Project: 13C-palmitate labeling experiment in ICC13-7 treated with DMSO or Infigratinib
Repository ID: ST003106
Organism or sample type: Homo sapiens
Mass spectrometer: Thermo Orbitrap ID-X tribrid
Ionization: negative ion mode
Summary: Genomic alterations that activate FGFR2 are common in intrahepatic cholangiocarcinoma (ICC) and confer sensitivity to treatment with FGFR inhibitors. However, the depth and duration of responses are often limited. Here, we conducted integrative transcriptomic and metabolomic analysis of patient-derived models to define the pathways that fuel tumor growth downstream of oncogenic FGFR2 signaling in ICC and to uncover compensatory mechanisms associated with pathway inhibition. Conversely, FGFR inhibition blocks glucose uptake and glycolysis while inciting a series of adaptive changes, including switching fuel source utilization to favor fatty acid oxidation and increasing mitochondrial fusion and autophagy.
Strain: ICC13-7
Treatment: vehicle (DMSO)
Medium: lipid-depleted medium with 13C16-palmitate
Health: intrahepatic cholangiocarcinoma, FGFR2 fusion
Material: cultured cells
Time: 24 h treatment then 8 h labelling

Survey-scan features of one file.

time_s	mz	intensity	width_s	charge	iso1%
68	146.966	3.4e6	5	1	0
73	82.954	3.0e6	7	-	-
74	116.929	3.3e6	5	-	-
78	116.929	3.6e6	7	1	0
78	82.954	1.9e6	10	-	-
80	116.928	3.6e6	7	1	0
85	116.928	3.5e6	7	1	0
85	94.981	2.5e6	5	-	-
86	134.895	3.0e6	7	1	0
86	116.928	1.8e6	3	1	0
90	116.929	5.1e6	5	1	0
90	134.895	3.3e6	6	1	5
90	94.981	2.9e6	17	-	-
92	116.929	2.8e6	5	-	-
95	339.200	8.9e6	16	-	-
95	299.149	8.5e6	8	1	30
95	298.943	2.9e6	13	-	-
97	311.168	6.0e8	16	1	17
97	325.184	2.3e8	16	1	16
97	312.168	4.0e6	13	-	-
97	298.152	2.5e6	13	-	-
97	623.344	2.0e6	13	1	36
97	202.081	2.0e6	11	-	-
100	297.153	4.1e8	16	1	15
100	309.153	1.5e7	16	1	19
100	295.137	1.1e7	13	1	16
100	283.137	7.3e6	16	1	14
100	323.169	6.7e6	16	1	28
100	281.122	2.0e6	8	1	27
103	327.163	6.3e6	12	1	21
103	267.106	3.8e6	12	1	11
103	313.148	3.1e6	12	1	18
103	307.137	3.0e6	15	-	-
103	341.179	2.7e6	15	-	-
103	289.090	2.7e6	12	1	18
103	325.148	2.4e6	16	-	-
103	241.145	2.1e6	15	-	-
105	255.233	3.1e7	8	1	16
105	239.129	9.9e6	10	1	12
105	162.982	7.1e6	3	-	-
